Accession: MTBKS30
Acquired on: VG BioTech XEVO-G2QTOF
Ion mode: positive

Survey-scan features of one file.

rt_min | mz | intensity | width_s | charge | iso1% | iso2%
7.10 | 163.039 | 2.4e2 | 2 | - | - | -
7.10 | 139.988 | 2.3e2 | 4 | - | - | -
7.10 | 128.107 | 1.5e2 | 3 | - | - | -
7.10 | 199.167 | 1.3e2 | 3 | - | - | -
7.10 | 186.956 | 2.0e2 | 3 | - | - | -
7.10 | 188.961 | 1.5e2 | 3 | - | - | -
7.10 | 195.992 | 1.4e2 | 4 | - | - | -
7.13 | 185.151 | 2.0e2 | 2 | - | - | -
7.13 | 89.505 | 1.7e2 | 2 | - | - | -
7.13 | 113.058 | 1.7e2 | 4 | - | - | -
7.14 | 112.519 | 2.3e2 | 6 | - | - | -
7.14 | 169.974 | 1.5e2 | 6 | - | - | -
7.14 | 130.007 | 1.1e2 | 5 | - | - | -
7.15 | 149.134 | 1.2e2 | 1 | - | - | -
7.15 | 113.099 | 1.2e2 | 4 | - | - | -
7.15 | 131.532 | 1.2e2 | 3 | - | - | -
7.15 | 224.164 | 1.6e2 | 6 | - | - | -
7.15 | 295.224 | 1.6e2 | 2 | - | - | -
7.15 | 251.204 | 1.0e2 | 2 | - | - | -
7.16 | 142.125 | 3.0e2 | 2 | - | - | -
7.16 | 182.984 | 1.4e2 | 5 | - | - | -
7.16 | 355.102 | 1.2e2 | 6 | - | - | -
7.16 | 190.953 | 1.1e2 | 1 | - | - | -
7.16 | 199.171 | 1.5e2 | 2 | - | - | -
7.17 | 199.165 | 1.4e2 | 3 | - | - | -
7.17 | 148.062 | 1.2e2 | 3 | - | - | -
7.17 | 163.038 | 1.8e2 | 5 | - | - | -
7.17 | 188.953 | 1.4e2 | 1 | - | - | -
7.18 | 130.050 | 1.6e2 | 6 | - | - | -
7.18 | 223.985 | 1.4e2 | 1 | - | - | -
7.19 | 158.002 | 1.8e2 | 1 | - | - | -
7.19 | 195.995 | 1.6e2 | 1 | - | - | -
7.19 | 167.142 | 1.5e2 | 3 | - | - | -
7.19 | 114.016 | 1.1e2 | 2 | - | - | -
7.19 | 169.973 | 1.6e2 | 1 | - | - | -
7.19 | 188.961 | 1.4e2 | 1 | - | - | -
7.19 | 89.508 | 1.2e2 | 3 | - | - | -
7.19 | 147.931 | 1.2e2 | 10 | - | - | -
7.19 | 149.130 | 1.2e2 | 1 | - | - | -
7.20 | 154.988 | 1.0e2 | 3 | - | - | -
7.20 | 147.927 | 1.4e2 | 2 | - | - | -
7.21 | 199.169 | 1.6e2 | 1 | - | - | -
7.21 | 182.960 | 1.6e2 | 2 | - | - | -
7.21 | 171.995 | 1.2e2 | 3 | - | - | -
7.21 | 251.141 | 1.2e2 | 3 | - | - | -
7.22 | 186.976 | 1.0e2 | 1 | - | - | -
7.22 | 199.165 | 1.1e2 | 1 | - | - | -
7.23 | 130.966 | 2.0e2 | 1 | - | - | -
7.23 | 128.106 | 1.3e2 | 3 | - | - | -
7.23 | 90.503 | 2.0e2 | 2 | - | - | -
7.23 | 186.983 | 1.7e2 | 3 | - | - | -
7.24 | 111.522 | 2.8e2 | 1 | - | - | -
7.25 | 188.957 | 1.7e2 | 7 | - | - | -
7.25 | 167.145 | 1.3e2 | 3 | - | - | -
7.25 | 184.132 | 1.3e2 | 1 | - | - | -
7.25 | 91.504 | 1.2e2 | 5 | - | - | -
7.25 | 343.295 | 1.1e2 | 2 | - | - | -
7.25 | 468.245 | 2.8e2 | 2 | - | - | -
7.26 | 523.211 | 2.6e2 | 2 | 1 | 28 | -
7.26 | 293.214 | 1.1e2 | 3 | - | - | -
7.26 | 163.038 | 1.7e2 | 3 | - | - | -
7.26 | 130.050 | 1.6e2 | 5 | - | - | -
7.26 | 130.007 | 1.5e2 | 2 | - | - | -
7.26 | 171.148 | 1.0e2 | 5 | - | - | -
7.26 | 213.183 | 1.0e2 | 2 | - | - | -
7.27 | 141.983 | 1.9e2 | 3 | - | - | -
7.27 | 130.966 | 1.6e2 | 5 | - | - | -
7.28 | 188.953 | 2.0e2 | 3 | - | - | -
7.28 | 199.174 | 1.8e2 | 5 | - | - | -
7.28 | 130.962 | 1.3e2 | 3 | - | - | -
7.28 | 153.129 | 1.7e2 | 2 | - | - | -
7.30 | 111.520 | 3.3e2 | 3 | - | - | -
7.30 | 90.505 | 3.1e2 | 2 | - | - | -
7.30 | 94.045 | 1.4e2 | 3 | - | - | -
7.30 | 128.950 | 1.4e2 | 3 | - | - | -
7.31 | 128.108 | 1.4e2 | 6 | - | - | -
7.31 | 169.980 | 1.4e2 | 3 | - | - | -
7.32 | 185.151 | 1.3e2 | 3 | - | - | -
7.32 | 89.504 | 1.3e2 | 3 | - | - | -
7.32 | 139.988 | 2.5e2 | 4 | - | - | -
7.32 | 483.234 | 1.0e2 | 2 | - | - | -
7.33 | 204.136 | 2.6e2 | 1 | - | - | -
7.33 | 149.933 | 1.6e2 | 1 | - | - | -
7.33 | 500.243 | 1.4e2 | 1 | - | - | -
7.33 | 190.956 | 1.3e2 | 1 | - | - | -
7.33 | 199.164 | 1.3e2 | 1 | - | - | -
7.33 | 516.257 | 1.2e2 | 3 | - | - | -
7.33 | 251.206 | 1.0e2 | 2 | - | - | -
7.33 | 171.139 | 1.7e2 | 2 | - | - | -
7.33 | 544.294 | 1.3e2 | 3 | - | - | -
7.34 | 223.987 | 1.7e2 | 7 | - | - | -
7.34 | 131.531 | 1.4e2 | 1 | - | - | -
7.34 | 165.982 | 1.2e2 | 2 | - | - | -
7.34 | 500.230 | 1.1e2 | 3 | - | - | -
7.34 | 182.959 | 1.3e2 | 3 | - | - | -
7.34 | 112.522 | 1.0e2 | 2 | - | - | -
7.34 | 228.268 | 1.9e2 | 1 | - | - | -
7.35 | 230.248 | 3.1e2 | 2 | - | - | -
7.35 | 295.221 | 1.0e2 | 3 | - | - | -
7.35 | 499.241 | 2.1e2 | 1 | - | - | -
7.36 | 224.165 | 2.2e2 | 4 | - | - | -
7.36 | 186.981 | 1.9e2 | 6 | - | - | -
7.36 | 130.965 | 1.7e2 | 4 | - | - | -
7.36 | 113.017 | 2.7e2 | 1 | - | - | -
7.36 | 190.957 | 1.7e2 | 1 | - | - | -
7.36 | 199.169 | 1.5e2 | 3 | - | - | -
7.36 | 148.059 | 1.2e2 | 2 | - | - | -
7.36 | 147.929 | 1.9e2 | 4 | - | - | -
7.36 | 89.506 | 1.3e2 | 3 | - | - | -
7.36 | 154.991 | 1.2e2 | 3 | - | - | -
7.37 | 188.958 | 1.6e2 | 2 | - | - | -
7.37 | 158.007 | 1.2e2 | 1 | - | - | -
7.37 | 251.196 | 1.1e2 | 2 | - | - | -
7.37 | 223.993 | 1.7e2 | 3 | - | - | -
7.37 | 128.948 | 1.5e2 | 2 | - | - | -
7.37 | 140.993 | 1.3e2 | 1 | - | - | -
7.38 | 90.504 | 2.4e2 | 4 | - | - | -
7.38 | 112.517 | 1.6e2 | 4 | - | - | -
7.38 | 186.959 | 1.4e2 | 3 | - | - | -
7.38 | 126.971 | 1.1e2 | 1 | - | - | -
7.39 | 171.993 | 1.7e2 | 1 | - | - | -
7.39 | 102.034 | 1.7e2 | 4 | - | - | -
7.40 | 169.980 | 1.7e2 | 2 | - | - | -
7.40 | 140.998 | 1.4e2 | 2 | - | - | -
7.40 | 94.045 | 2.1e2 | 2 | - | - | -
7.40 | 141.984 | 1.4e2 | 2 | - | - | -
7.40 | 171.142 | 1.2e2 | 7 | - | - | -
7.41 | 186.978 | 1.4e2 | 2 | - | - | -
7.41 | 91.500 | 1.0e2 | 2 | - | - | -
7.41 | 169.976 | 2.3e2 | 5 | - | - | -
7.41 | 188.956 | 1.4e2 | 1 | - | - | -
7.41 | 160.096 | 1.1e2 | 1 | - | - | -
7.43 | 269.210 | 1.3e2 | 4 | - | - | -
7.43 | 224.161 | 1.2e2 | 7 | - | - | -
7.44 | 223.096 | 2.8e2 | 6 | - | - | -
7.44 | 153.128 | 2.7e2 | 5 | - | - | -
7.44 | 465.232 | 1.4e2 | 5 | - | - | -
7.45 | 261.051 | 1.9e2 | 4 | - | - | -
7.45 | 223.091 | 1.7e2 | 5 | - | - | -
7.47 | 251.197 | 1.6e2 | 4 | - | - | -
7.47 | 223.988 | 1.5e2 | 6 | - | - | -
7.47 | 151.034 | 1.3e2 | 9 | - | - | -
7.47 | 139.992 | 1.1e2 | 6 | - | - | -
7.49 | 182.960 | 1.2e2 | 4 | - | - | -
7.49 | 149.928 | 1.2e2 | 3 | - | - | -
7.49 | 94.047 | 1.2e2 | 2 | - | - | -
7.49 | 580.329 | 1.2e2 | 4 | - | - | -
7.49 | 128.946 | 1.1e2 | 4 | - | - | -
7.49 | 158.965 | 3.1e2 | 2 | - | - | -
7.49 | 130.047 | 1.5e2 | 7 | - | - | -
7.49 | 269.215 | 1.1e2 | 5 | - | - | -
7.49 | 181.158 | 1.1e2 | 12 | - | - | -
7.49 | 130.007 | 1.1e2 | 2 | - | - | -
7.50 | 186.952 | 1.4e2 | 5 | - | - | -
7.50 | 128.109 | 1.1e2 | 1 | - | - | -
7.50 | 113.019 | 1.2e2 | 2 | - | - | -
7.51 | 253.217 | 1.1e2 | 2 | - | - | -
7.52 | 89.505 | 1.2e2 | 3 | - | - | -
7.52 | 149.931 | 2.1e2 | 2 | - | - | -
7.52 | 153.126 | 1.4e2 | 2 | - | - | -
7.52 | 169.971 | 1.1e2 | 2 | - | - | -
7.53 | 163.037 | 1.9e2 | 3 | - | - | -
7.53 | 171.144 | 1.3e2 | 2 | - | - | -
7.53 | 281.254 | 1.1e2 | 1 | - | - | -
7.54 | 251.204 | 1.4e2 | 2 | - | - | -
7.54 | 130.969 | 1.1e2 | 2 | - | - | -
7.54 | 130.965 | 1.9e2 | 2 | - | - | -
7.54 | 181.157 | 1.2e2 | 2 | - | - | -
7.54 | 316.277 | 1.2e2 | 2 | - | - | -
7.54 | 253.216 | 1.1e2 | 1 | - | - | -
7.54 | 91.503 | 1.9e2 | 2 | - | - | -
7.54 | 224.167 | 1.7e2 | 2 | - | - | -
7.54 | 186.984 | 1.2e2 | 3 | - | - | -
7.55 | 213.189 | 1.4e2 | 2 | - | - | -
7.55 | 190.958 | 1.2e2 | 2 | - | - | -
7.55 | 130.050 | 2.4e2 | 6 | - | - | -
7.55 | 213.184 | 1.3e2 | 2 | - | - | -
7.55 | 94.045 | 1.9e2 | 1 | - | - | -
7.55 | 156.989 | 1.6e2 | 2 | - | - | -
7.56 | 158.956 | 1.7e2 | 3 | - | - | -
7.56 | 199.170 | 1.7e2 | 2 | - | - | -
7.56 | 128.948 | 1.6e2 | 4 | - | - | -
7.56 | 188.960 | 1.5e2 | 4 | - | - | -
7.56 | 171.994 | 1.2e2 | 1 | - | - | -
7.57 | 185.153 | 1.4e2 | 1 | - | - | -
7.57 | 149.023 | 1.1e2 | 1 | - | - | -
7.57 | 295.225 | 1.8e2 | 1 | - | - | -
7.57 | 223.990 | 1.7e2 | 4 | - | - | -
7.57 | 148.060 | 1.3e2 | 5 | - | - | -
7.57 | 141.983 | 1.3e2 | 3 | - | - | -
7.57 | 163.044 | 1.2e2 | 2 | - | - | -
7.57 | 169.978 | 2.1e2 | 7 | - | - | -
7.57 | 190.953 | 1.0e2 | 4 | - | - | -
7.58 | 153.129 | 1.7e2 | 3 | - | - | -
7.58 | 269.213 | 1.6e2 | 2 | - | - | -
7.58 | 114.014 | 1.2e2 | 1 | - | - | -
7.58 | 199.174 | 1.1e2 | 3 | - | - | -
7.59 | 186.956 | 1.8e2 | 2 | - | - | -
7.59 | 188.957 | 1.4e2 | 3 | - | - | -
7.60 | 156.992 | 1.8e2 | 2 | - | - | -
7.61 | 112.519 | 2.3e2 | 2 | - | - | -
7.61 | 139.988 | 2.2e2 | 5 | - | - | -
7.61 | 190.958 | 1.5e2 | 2 | - | - | -
7.61 | 185.157 | 1.4e2 | 3 | - | - | -
7.61 | 182.985 | 1.1e2 | 2 | - | - | -
7.61 | 131.532 | 1.3e2 | 3 | - | - | -
7.64 | 90.508 | 2.0e2 | 4 | - | - | -
7.64 | 147.935 | 1.1e2 | 4 | - | - | -
7.64 | 163.039 | 2.1e2 | 3 | - | - | -
7.65 | 102.035 | 1.6e2 | 3 | - | - | -
7.65 | 195.993 | 1.5e2 | 4 | - | - | -
7.65 | 187.113 | 1.3e2 | 3 | - | - | -
7.65 | 297.244 | 1.0e2 | 3 | - | - | -
7.65 | 224.165 | 2.7e2 | 5 | - | - | -
7.65 | 188.960 | 2.0e2 | 1 | - | - | -
7.65 | 185.151 | 1.3e2 | 1 | - | - | -
7.65 | 251.199 | 1.5e2 | 3 | - | - | -
7.66 | 90.505 | 2.1e2 | 1 | - | - | -
7.66 | 128.952 | 1.5e2 | 1 | - | - | -
7.66 | 186.983 | 1.2e2 | 6 | - | - | -
7.66 | 159.962 | 1.1e2 | 3 | - | - | -
7.67 | 184.988 | 3.2e2 | 5 | - | - | -
7.67 | 281.246 | 1.2e2 | 2 | - | - | -
7.67 | 223.985 | 1.2e2 | 4 | - | - | -
7.67 | 225.188 | 1.2e2 | 1 | - | - | -
7.67 | 113.016 | 2.1e2 | 4 | - | - | -
7.67 | 148.061 | 1.4e2 | 3 | - | - | -
7.67 | 190.958 | 1.8e2 | 9 | - | - | -
7.67 | 307.164 | 1.3e2 | 2 | - | - | -
7.67 | 91.506 | 1.2e2 | 2 | - | - | -
7.68 | 141.982 | 1.3e2 | 2 | - | - | -
7.68 | 102.031 | 1.1e2 | 3 | - | - | -
7.68 | 91.502 | 1.1e2 | 9 | - | - | -
7.70 | 449.238 | 1.1e2 | 4 | - | - | -
7.70 | 1039.417 | 1.9e2 | 2 | - | - | -
7.70 | 305.078 | 1.9e2 | 4 | - | - | -
7.71 | 308.110 | 3.2e2 | 4 | - | - | -
7.71 | 345.599 | 2.0e2 | 6 | 2 | 64 | -
7.71 | 324.094 | 1.8e2 | 2 | 2 | 40 | -
7.71 | 269.215 | 1.2e2 | 3 | - | - | -
7.72 | 345.605 | 3.0e2 | 5 | - | - | -
7.72 | 326.592 | 3.0e2 | 3 | - | - | -
7.72 | 529.223 | 2.8e2 | 7 | - | - | -
7.72 | 308.614 | 2.7e2 | 3 | - | - | -
7.72 | 324.087 | 2.5e2 | 5 | - | - | -
7.72 | 346.600 | 2.0e2 | 5 | - | - | -
7.72 | 1060.352 | 1.7e2 | 3 | - | - | -
7.72 | 1059.345 | 1.5e2 | 3 | - | - | -
7.72 | 253.219 | 1.4e2 | 6 | - | - | -
7.72 | 533.177 | 1.4e2 | 3 | - | - | -
7.72 | 542.692 | 1.1e2 | 2 | - | - | -
7.73 | 316.100 | 2.9e2 | 5 | - | - | -
7.74 | 305.073 | 2.0e2 | 6 | - | - | -
7.74 | 303.574 | 1.4e2 | 3 | - | - | -
7.75 | 251.202 | 1.9e2 | 3 | - | - | -
7.75 | 556.246 | 1.7e2 | 6 | - | - | -
7.75 | 163.036 | 1.1e2 | 7 | - | - | -
7.75 | 580.196 | 1.0e2 | 5 | - | - | -
7.76 | 89.507 | 1.4e2 | 4 | - | - | -
7.79 | 157.999 | 1.5e2 | 5 | - | - | -
7.81 | 184.987 | 3.2e2 | 4 | - | - | -
7.81 | 131.534 | 1.3e2 | 4 | - | - | -
7.81 | 153.126 | 1.2e2 | 3 | - | - | -
7.81 | 465.217 | 1.0e2 | 3 | - | - | -
7.81 | 186.981 | 2.4e2 | 5 | - | - | -
7.82 | 281.250 | 1.4e2 | 3 | - | - | -
7.82 | 355.105 | 1.1e2 | 3 | - | - | -
7.82 | 199.990 | 1.0e2 | 1 | - | - | -
7.83 | 224.163 | 2.6e2 | 2 | - | - | -
7.83 | 199.168 | 2.2e2 | 1 | - | - | -
7.84 | 140.996 | 1.7e2 | 2 | - | - | -
7.84 | 90.506 | 2.9e2 | 2 | - | - | -
7.84 | 169.976 | 1.8e2 | 3 | - | - | -
7.84 | 147.930 | 1.8e2 | 2 | - | - | -
7.84 | 91.504 | 1.5e2 | 3 | - | - | -
7.84 | 128.950 | 1.1e2 | 6 | - | - | -
7.85 | 163.146 | 1.3e2 | 3 | - | - | -
7.85 | 225.191 | 1.0e2 | 2 | - | - | -
7.85 | 130.047 | 1.7e2 | 2 | - | - | -
7.85 | 99.511 | 1.0e2 | 1 | - | - | -
7.86 | 186.953 | 2.0e2 | 1 | - | - | -
7.86 | 102.034 | 1.6e2 | 2 | - | - | -
7.86 | 182.985 | 1.3e2 | 1 | - | - | -
7.86 | 151.034 | 1.3e2 | 8 | - | - | -
7.86 | 195.991 | 1.1e2 | 5 | - | - | -
7.86 | 186.980 | 2.4e2 | 1 | - | - | -
7.86 | 128.103 | 1.0e2 | 2 | - | - | -
7.87 | 511.190 | 2.8e2 | 1 | - | - | -
7.87 | 223.988 | 1.6e2 | 2 | - | - | -
7.87 | 182.962 | 1.0e2 | 2 | - | - | -
7.88 | 111.522 | 2.8e2 | 2 | - | - | -
7.88 | 269.207 | 1.7e2 | 3 | - | - | -
7.88 | 171.147 | 1.3e2 | 3 | - | - | -
7.88 | 511.213 | 1.2e2 | 2 | - | - | -
7.88 | 295.228 | 1.2e2 | 1 | - | - | -
7.88 | 130.051 | 1.8e2 | 1 | - | - | -
7.89 | 112.518 | 1.9e2 | 1 | - | - | -
7.89 | 281.241 | 1.7e2 | 2 | - | - | -
7.89 | 318.299 | 1.6e2 | 3 | - | - | -
7.89 | 156.988 | 1.2e2 | 4 | - | - | -
7.89 | 111.519 | 2.3e2 | 1 | - | - | -
7.89 | 91.503 | 1.8e2 | 3 | - | - | -
7.89 | 158.003 | 1.6e2 | 1 | - | - | -
7.90 | 113.016 | 1.4e2 | 5 | - | - | -
7.90 | 188.957 | 1.4e2 | 2 | - | - | -
7.90 | 295.232 | 1.3e2 | 2 | - | - | -
7.90 | 190.951 | 1.0e2 | 2 | - | - | -
7.90 | 182.962 | 1.6e2 | 1 | - | - | -
7.90 | 158.983 | 1.5e2 | 1 | - | - | -
7.90 | 140.996 | 1.2e2 | 2 | - | - | -
7.91 | 141.984 | 1.2e2 | 5 | - | - | -
7.91 | 185.148 | 1.0e2 | 3 | - | - | -
7.91 | 90.507 | 2.2e2 | 2 | - | - | -
7.91 | 148.059 | 2.0e2 | 2 | - | - | -
7.91 | 224.159 | 1.2e2 | 1 | - | - | -
7.91 | 251.204 | 1.1e2 | 1 | - | - | -
7.91 | 213.187 | 1.0e2 | 3 | - | - | -
7.92 | 110.023 | 1.8e2 | 1 | - | - | -
7.92 | 153.124 | 1.4e2 | 3 | - | - | -
7.92 | 223.988 | 1.9e2 | 2 | - | - | -
7.92 | 91.506 | 1.2e2 | 4 | - | - | -
7.92 | 281.245 | 2.6e2 | 2 | - | - | -
7.92 | 142.127 | 1.4e2 | 3 | - | - | -
7.93 | 147.931 | 1.8e2 | 3 | - | - | -
7.96 | 110.019 | 2.3e2 | 4 | - | - | -
7.96 | 223.984 | 1.4e2 | 3 | - | - | -
7.96 | 197.153 | 1.0e2 | 5 | - | - | -
7.97 | 130.966 | 1.5e2 | 3 | - | - | -
7.97 | 131.536 | 1.5e2 | 1 | - | - | -
7.97 | 224.163 | 1.5e2 | 4 | - | - | -
7.97 | 284.913 | 1.1e2 | 3 | - | - | -
7.97 | 511.182 | 1.0e2 | 3 | - | - | -
7.97 | 130.048 | 1.9e2 | 2 | - | - | -
7.97 | 213.184 | 1.2e2 | 2 | - | - | -
7.97 | 149.932 | 1.2e2 | 6 | - | - | -
7.98 | 163.039 | 2.4e2 | 2 | - | - | -
7.98 | 102.034 | 1.6e2 | 1 | - | - | -
7.98 | 128.105 | 1.5e2 | 4 | - | - | -
7.98 | 160.099 | 1.1e2 | 2 | - | - | -
7.99 | 199.170 | 1.5e2 | 5 | - | - | -
7.99 | 171.992 | 1.1e2 | 5 | - | - | -
7.99 | 223.989 | 1.3e2 | 2 | - | - | -
7.99 | 511.192 | 1.1e2 | 2 | - | - | -
8.00 | 227.203 | 2.0e2 | 1 | - | - | -
8.00 | 282.252 | 1.0e2 | 2 | - | - | -
8.00 | 293.211 | 1.0e2 | 2 | - | - | -
8.00 | 110.521 | 1.0e2 | 1 | - | - | -
8.01 | 281.244 | 2.9e2 | 2 | - | - | -
8.01 | 113.018 | 2.3e2 | 3 | - | - | -
8.01 | 213.187 | 1.6e2 | 3 | - | - | -
8.01 | 128.110 | 1.6e2 | 1 | - | - | -
8.01 | 353.206 | 1.1e2 | 3 | - | - | -
8.01 | 163.044 | 1.2e2 | 2 | - | - | -
8.02 | 94.046 | 1.2e2 | 5 | - | - | -
8.02 | 184.987 | 3.1e2 | 1 | - | - | -
8.02 | 91.503 | 1.8e2 | 5 | - | - | -
8.02 | 195.994 | 1.6e2 | 4 | - | - | -
8.02 | 186.955 | 1.4e2 | 4 | - | - | -
8.02 | 224.161 | 1.4e2 | 2 | - | - | -
8.02 | 157.999 | 1.1e2 | 2 | - | - | -
8.03 | 99.078 | 1.1e2 | 2 | - | - | -
8.04 | 147.929 | 1.3e2 | 3 | - | - | -
8.04 | 251.200 | 1.1e2 | 3 | - | - | -
8.04 | 149.935 | 1.0e2 | 2 | - | - | -
8.04 | 90.511 | 1.2e2 | 1 | - | - | -
8.04 | 131.534 | 1.4e2 | 1 | - | - | -
8.04 | 102.033 | 1.3e2 | 2 | - | - | -
8.04 | 128.951 | 1.2e2 | 2 | - | - | -
8.05 | 186.957 | 1.4e2 | 1 | - | - | -
8.05 | 295.225 | 1.3e2 | 4 | - | - | -
8.05 | 281.252 | 2.4e2 | 2 | - | - | -
8.05 | 128.106 | 1.0e2 | 2 | - | - | -
8.06 | 184.985 | 3.0e2 | 1 | - | - | -
8.06 | 165.980 | 1.2e2 | 3 | - | - | -
8.06 | 140.994 | 1.4e2 | 3 | - | - | -
8.06 | 188.956 | 1.1e2 | 2 | - | - | -
8.07 | 182.983 | 1.8e2 | 2 | - | - | -
8.07 | 251.199 | 1.5e2 | 1 | - | - | -
8.07 | 130.966 | 1.4e2 | 1 | - | - | -
8.07 | 147.934 | 1.4e2 | 2 | - | - | -
8.07 | 186.953 | 1.1e2 | 1 | - | - | -
8.08 | 171.144 | 1.6e2 | 2 | - | - | -
8.08 | 297.248 | 1.1e2 | 4 | - | - | -
8.08 | 153.131 | 1.0e2 | 7 | - | - | -
8.08 | 111.523 | 1.9e2 | 2 | - | - | -
8.09 | 147.075 | 1.3e2 | 4 | - | - | -
8.09 | 131.532 | 1.2e2 | 2 | - | - | -
8.09 | 169.976 | 1.6e2 | 3 | - | - | -
8.09 | 225.187 | 1.2e2 | 1 | - | - | -
8.10 | 431.221 | 1.6e2 | 4 | - | - | -
8.10 | 251.203 | 1.4e2 | 3 | - | - | -
8.10 | 94.045 | 1.1e2 | 3 | - | - | -
8.10 | 269.210 | 1.6e2 | 4 | - | - | -
8.10 | 223.992 | 1.9e2 | 4 | - | - | -
8.10 | 130.050 | 1.7e2 | 5 | - | - | -
8.11 | 160.983 | 1.2e2 | 3 | - | - | -
8.11 | 129.124 | 1.1e2 | 3 | - | - | -
8.11 | 223.984 | 1.0e2 | 3 | - | - | -
8.13 | 156.990 | 2.0e2 | 2 | - | - | -
8.14 | 148.060 | 1.4e2 | 2 | - | - | -
